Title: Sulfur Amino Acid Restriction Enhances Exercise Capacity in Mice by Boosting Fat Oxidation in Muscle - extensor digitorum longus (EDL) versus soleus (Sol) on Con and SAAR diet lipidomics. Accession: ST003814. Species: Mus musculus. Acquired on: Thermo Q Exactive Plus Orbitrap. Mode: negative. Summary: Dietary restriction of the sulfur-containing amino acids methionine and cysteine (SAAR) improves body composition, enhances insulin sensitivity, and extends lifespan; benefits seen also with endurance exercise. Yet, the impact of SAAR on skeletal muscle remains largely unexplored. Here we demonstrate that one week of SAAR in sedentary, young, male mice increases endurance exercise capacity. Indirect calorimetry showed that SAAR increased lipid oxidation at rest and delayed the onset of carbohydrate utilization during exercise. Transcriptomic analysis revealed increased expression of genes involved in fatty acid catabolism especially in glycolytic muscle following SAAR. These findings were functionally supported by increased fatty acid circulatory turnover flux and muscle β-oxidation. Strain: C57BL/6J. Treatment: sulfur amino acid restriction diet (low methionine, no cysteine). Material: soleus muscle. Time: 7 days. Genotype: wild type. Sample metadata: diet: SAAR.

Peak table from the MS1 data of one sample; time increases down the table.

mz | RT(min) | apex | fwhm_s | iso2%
437.255 | 8.06 | 1.3e5 | 11 | -
269.073 | 8.06 | 1.3e5 | 13 | -
281.132 | 8.08 | 6.4e5 | 8 | 34
357.149 | 8.08 | 2.1e5 | 8 | -
255.139 | 8.08 | 2.1e5 | 7 | -
992.536 | 8.08 | 2.0e5 | 35 | -
297.081 | 8.08 | 1.6e5 | 8 | -
631.290 | 8.08 | 1.3e5 | 6 | -
381.301 | 8.10 | 8.7e5 | 17 | -
476.278 | 8.10 | 5.2e5 | 14 | -
327.160 | 8.10 | 4.5e5 | 10 | -
279.197 | 8.10 | 3.6e5 | 49 | -
363.221 | 8.10 | 3.1e5 | 14 | -
488.323 | 8.10 | 1.9e5 | 14 | -
689.428 | 8.13 | 3.3e5 | 7 | -
504.309 | 8.13 | 2.8e5 | 15 | -
359.187 | 8.13 | 2.8e5 | 10 | -
353.216 | 8.13 | 2.2e5 | 28 | -
779.562 | 8.13 | 2.1e5 | 8 | -
597.438 | 8.13 | 1.7e5 | 66 | -
572.381 | 8.13 | 1.2e5 | 43 | -
500.278 | 8.15 | 9.0e5 | 10 | -
603.368 | 8.15 | 8.8e5 | 8 | -
497.319 | 8.15 | 6.2e5 | 10 | 31
525.380 | 8.15 | 4.8e5 | 31 | -
983.713 | 8.15 | 3.9e5 | 6 | -
447.326 | 8.15 | 2.9e5 | 10 | -
694.394 | 8.15 | 2.9e5 | 11 | -
327.291 | 8.15 | 2.2e5 | 13 | -
461.342 | 8.15 | 2.2e5 | 8 | -
606.282 | 8.15 | 2.2e5 | 10 | -
507.348 | 8.15 | 2.1e5 | 8 | -
281.191 | 8.15 | 1.8e5 | 8 | -
654.342 | 8.15 | 1.7e5 | 8 | -
743.381 | 8.15 | 1.4e5 | 8 | -
986.628 | 8.15 | 1.4e5 | 7 | -
468.089 | 8.15 | 1.3e5 | 6 | -
371.223 | 8.15 | 1.3e5 | 18 | -
993.539 | 8.15 | 1.3e5 | 42 | -
352.229 | 8.17 | 1.5e5 | 6 | -
739.384 | 8.20 | 3.1e5 | 8 | -
377.270 | 8.20 | 3.0e5 | 18 | -
465.358 | 8.20 | 2.4e5 | 31 | -
735.431 | 8.20 | 1.4e5 | 13 | -
537.358 | 8.20 | 1.4e5 | 14 | -
508.260 | 8.22 | 8.4e5 | 8 | -
628.362 | 8.22 | 3.6e5 | 14 | -
594.342 | 8.22 | 2.6e5 | 10 | -
393.301 | 8.22 | 2.3e5 | 54 | -
766.402 | 8.22 | 2.2e5 | 10 | -
726.421 | 8.22 | 1.9e5 | 8 | -
231.139 | 8.22 | 1.4e5 | 11 | -
424.343 | 8.24 | 5.9e5 | 8 | -
721.373 | 8.24 | 4.0e5 | 10 | -
566.367 | 8.24 | 3.9e5 | 8 | -
748.392 | 8.24 | 3.3e5 | 10 | -
355.228 | 8.24 | 3.2e5 | 25 | -
440.374 | 8.24 | 3.0e5 | 8 | -
519.348 | 8.24 | 3.0e5 | 8 | -
358.239 | 8.24 | 1.9e5 | 7 | -
731.402 | 8.24 | 1.3e5 | 6 | -
502.375 | 8.24 | 1.3e5 | 10 | -
489.278 | 8.26 | 1.0e6 | 11 | -
236.988 | 8.26 | 7.4e5 | 10 | -
638.369 | 8.26 | 5.6e5 | 13 | -
439.343 | 8.26 | 5.0e5 | 36 | -
238.985 | 8.26 | 4.6e5 | 10 | -
528.273 | 8.26 | 2.5e5 | 8 | -
443.317 | 8.26 | 2.0e5 | 6 | -
734.425 | 8.26 | 1.9e5 | 14 | -
380.354 | 8.26 | 1.8e5 | 8 | -
670.394 | 8.26 | 1.8e5 | 13 | -
356.289 | 8.26 | 1.7e5 | 17 | -
656.379 | 8.26 | 1.7e5 | 14 | -
339.158 | 8.29 | 8.9e5 | 10 | -
604.365 | 8.29 | 4.3e5 | 25 | -
479.317 | 8.29 | 1.9e5 | 7 | -
479.375 | 8.29 | 1.5e5 | 33 | -
413.195 | 8.29 | 1.5e5 | 7 | -
793.437 | 8.29 | 1.4e5 | 6 | -
591.294 | 8.31 | 2.7e5 | 10 | -
347.223 | 8.31 | 1.9e5 | 82 | -
211.170 | 8.33 | 1.0e6 | 11 | -
355.286 | 8.33 | 6.7e5 | 17 | -
752.488 | 8.33 | 4.8e5 | 7 | -
355.204 | 8.33 | 4.0e5 | 10 | -
526.294 | 8.33 | 3.9e5 | 10 | -
375.218 | 8.33 | 2.9e5 | 10 | -
209.155 | 8.33 | 2.4e5 | 29 | -
523.400 | 8.33 | 2.2e5 | 43 | -
624.353 | 8.33 | 2.1e5 | 8 | -
361.239 | 8.33 | 1.8e5 | 17 | -
269.249 | 8.33 | 1.5e5 | 20 | -
395.317 | 8.36 | 1.1e6 | 22 | -
407.317 | 8.36 | 7.6e5 | 14 | -
331.228 | 8.36 | 5.0e5 | 34 | -
457.366 | 8.36 | 4.3e5 | 10 | -
569.223 | 8.36 | 3.3e5 | 8 | -
792.577 | 8.36 | 2.5e5 | 10 | -
555.425 | 8.36 | 2.2e5 | 18 | -
